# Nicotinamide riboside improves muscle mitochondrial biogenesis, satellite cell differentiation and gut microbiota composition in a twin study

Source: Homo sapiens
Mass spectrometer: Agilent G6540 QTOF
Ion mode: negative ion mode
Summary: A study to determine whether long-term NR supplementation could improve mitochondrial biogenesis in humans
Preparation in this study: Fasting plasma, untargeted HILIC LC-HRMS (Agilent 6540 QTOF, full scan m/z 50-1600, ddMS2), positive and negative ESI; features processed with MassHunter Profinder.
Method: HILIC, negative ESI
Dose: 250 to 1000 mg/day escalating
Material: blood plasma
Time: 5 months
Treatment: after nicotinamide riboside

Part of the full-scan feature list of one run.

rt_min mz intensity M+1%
8.52 488.998 1.0e3 -
8.54 336.990 1.1e3 -
8.55 322.996 9.6e2 -
8.56 548.995 1.0e3 -
8.56 522.995 9.7e2 -
8.56 506.999 9.4e2 -
8.56 339.000 9.3e2 -
8.58 472.999 1.1e3 -
8.58 702.997 1.0e3 -
8.59 374.987 1.2e3 -
8.59 340.997 1.1e3 -
8.62 432.997 1.2e3 -
8.62 408.992 1.2e3 -
8.63 368.988 1.1e3 -
8.63 400.992 9.7e2 -
8.63 458.990 9.4e2 -
8.63 346.993 9.3e2 -
8.64 472.993 1.2e3 -
8.64 487.000 1.1e3 -
8.64 374.993 1.1e3 -
8.64 600.999 1.1e3 -
8.65 602.999 1.1e3 -
8.68 468.994 1.1e3 -
8.68 300.993 1.0e3 -
8.68 517.002 9.9e2 -
8.69 546.996 9.7e2 -
8.69 455.001 9.4e2 -
8.70 590.998 9.3e2 -
8.71 438.995 1.1e3 -
8.71 414.999 9.2e2 -
8.72 308.998 1.4e3 -
8.72 467.001 1.0e3 -
8.72 711.001 9.2e2 -
8.73 390.999 1.1e3 -
8.73 250.994 1.0e3 -
8.74 500.997 9.9e2 -
8.74 552.995 9.6e2 -
8.74 473.001 9.2e2 -
8.74 729.000 9.1e2 -
8.75 296.997 1.0e3 -
8.75 424.990 9.5e2 -
8.75 536.997 9.3e2 -
8.76 434.994 1.1e3 -
8.76 522.998 1.0e3 -
8.76 294.985 1.0e3 -
8.76 404.994 9.6e2 -
8.78 563.000 1.2e3 -
8.79 306.995 1.1e3 -
8.80 452.992 1.1e3 -
8.80 244.990 1.1e3 -
8.80 566.996 9.1e2 -
8.81 406.997 1.2e3 -
8.81 504.998 1.1e3 -
8.82 276.992 1.3e3 -
8.82 340.996 1.1e3 -
8.82 396.994 1.0e3 -
8.84 356.993 1.1e3 -
8.84 432.992 1.1e3 -
8.84 342.990 1.1e3 -
8.84 663.003 9.8e2 -
8.84 304.991 9.2e2 -
8.85 466.999 1.0e3 -
8.85 450.994 9.2e2 -
8.87 446.994 1.0e3 -
8.87 390.995 9.7e2 -
8.88 334.994 1.0e3 -
8.88 470.997 9.6e2 -
8.89 594.999 9.7e2 -
8.91 376.989 1.3e3 -
8.91 256.986 1.2e3 -
8.91 344.990 9.9e2 -
8.91 634.996 9.4e2 -
8.91 378.996 9.3e2 -
8.92 314.990 1.2e3 -
8.93 439.000 1.1e3 -
8.93 711.009 9.6e2 -
8.94 228.991 1.1e3 -
8.94 615.000 9.6e2 -
8.94 630.996 9.5e2 -
8.95 390.999 1.2e3 -
8.95 356.997 1.1e3 -
8.95 717.003 9.9e2 -
8.96 472.996 1.2e3 -
8.96 384.994 9.2e2 -
8.97 490.995 1.0e3 -
8.97 464.997 1.0e3 -
8.97 428.991 1.0e3 -
8.97 322.995 9.5e2 -
8.97 632.996 9.3e2 -
8.97 680.998 9.2e2 -
8.98 406.995 1.3e3 -
8.98 568.995 9.4e2 -
8.99 745.004 9.5e2 -
9.00 324.994 1.3e3 -
9.00 582.993 9.2e2 -
9.01 358.996 1.4e3 -
9.01 368.992 1.2e3 -
9.03 396.990 9.4e2 -
9.04 554.995 1.0e3 -
9.04 382.998 9.4e2 -
9.04 486.995 9.3e2 -
9.05 408.993 1.1e3 -
9.05 533.004 9.3e2 -
9.06 456.993 1.3e3 -
9.07 318.987 1.3e3 -
9.07 650.998 9.8e2 -
9.07 567.003 9.5e2 -
9.07 482.998 9.2e2 -
9.08 438.995 9.5e2 -
9.09 274.991 1.1e3 -
9.09 524.994 9.5e2 -
9.09 512.994 9.1e2 -
9.10 374.991 1.1e3 -
9.10 398.996 1.1e3 -
9.11 587.002 1.1e3 -
9.11 585.000 9.7e2 -
9.12 510.998 9.6e2 -
9.13 432.995 1.3e3 -
9.13 404.996 1.2e3 -
9.13 262.994 1.2e3 -
9.13 336.989 1.0e3 -
9.15 314.991 1.1e3 -
9.15 686.994 1.1e3 -
9.15 646.999 9.7e2 -
9.15 341.000 9.3e2 -
9.16 294.983 1.1e3 -
9.16 430.995 1.0e3 -
9.16 629.008 9.4e2 -
9.17 498.999 1.1e3 -
9.17 744.993 9.2e2 -
9.18 376.990 1.2e3 -
9.18 342.991 1.0e3 -
9.18 478.992 9.8e2 -
9.18 535.000 9.8e2 -
9.18 604.997 9.5e2 -
9.18 540.994 9.1e2 -
9.19 308.999 1.2e3 -
9.19 382.994 1.0e3 -
9.19 490.996 1.0e3 -
9.20 418.989 1.2e3 -
9.20 422.999 1.1e3 -
9.20 244.988 1.1e3 -
9.20 472.998 9.8e2 -
9.21 532.995 1.2e3 -
9.22 572.994 1.0e3 -
9.22 226.993 1.0e3 -
9.24 476.999 9.4e2 -
9.25 500.995 9.8e2 -
9.25 394.989 9.2e2 -
9.26 460.995 1.1e3 -
9.26 400.997 1.1e3 -
9.26 540.997 1.0e3 -
9.26 587.001 1.0e3 -
9.26 504.997 9.6e2 -
9.27 294.986 1.2e3 -
9.28 340.996 1.2e3 -
9.28 484.996 1.1e3 -
9.28 468.994 1.1e3 -
9.29 300.992 1.1e3 -
9.29 244.987 1.1e3 -
9.29 318.989 1.0e3 -
9.30 119.036 1.2e3 -
9.30 450.996 1.1e3 -
9.30 324.996 9.5e2 -
9.31 578.997 1.1e3 -
9.31 687.002 9.2e2 -
9.32 438.993 1.0e3 -
9.33 530.999 9.5e2 -
9.34 356.994 1.3e3 -
9.35 322.995 9.9e2 -
9.35 473.000 9.6e2 -
9.36 434.995 1.1e3 -
9.36 306.998 1.1e3 -
9.36 400.992 1.0e3 -
9.36 376.987 9.2e2 -
9.37 350.993 1.3e3 -
9.39 452.995 1.1e3 -
9.40 374.991 1.2e3 -
9.40 484.997 9.3e2 -
9.41 294.983 1.3e3 -
9.42 488.996 1.0e3 -
9.44 390.997 1.2e3 -
9.44 300.993 1.1e3 -
9.45 368.989 9.4e2 -
9.45 580.992 9.1e2 -
9.46 376.993 9.7e2 -
9.46 506.996 9.5e2 -
9.47 308.997 1.3e3 -
9.47 380.996 9.7e2 -
9.47 394.996 9.6e2 -
9.47 436.996 9.6e2 -
9.47 434.998 9.4e2 -
9.48 504.993 9.2e2 -
9.49 356.996 1.3e3 -
9.50 256.987 9.7e2 -
9.51 388.995 9.6e2 -
9.52 370.996 9.4e2 -
9.54 406.995 1.1e3 -
9.54 368.994 1.0e3 -
9.55 581.001 1.1e3 -
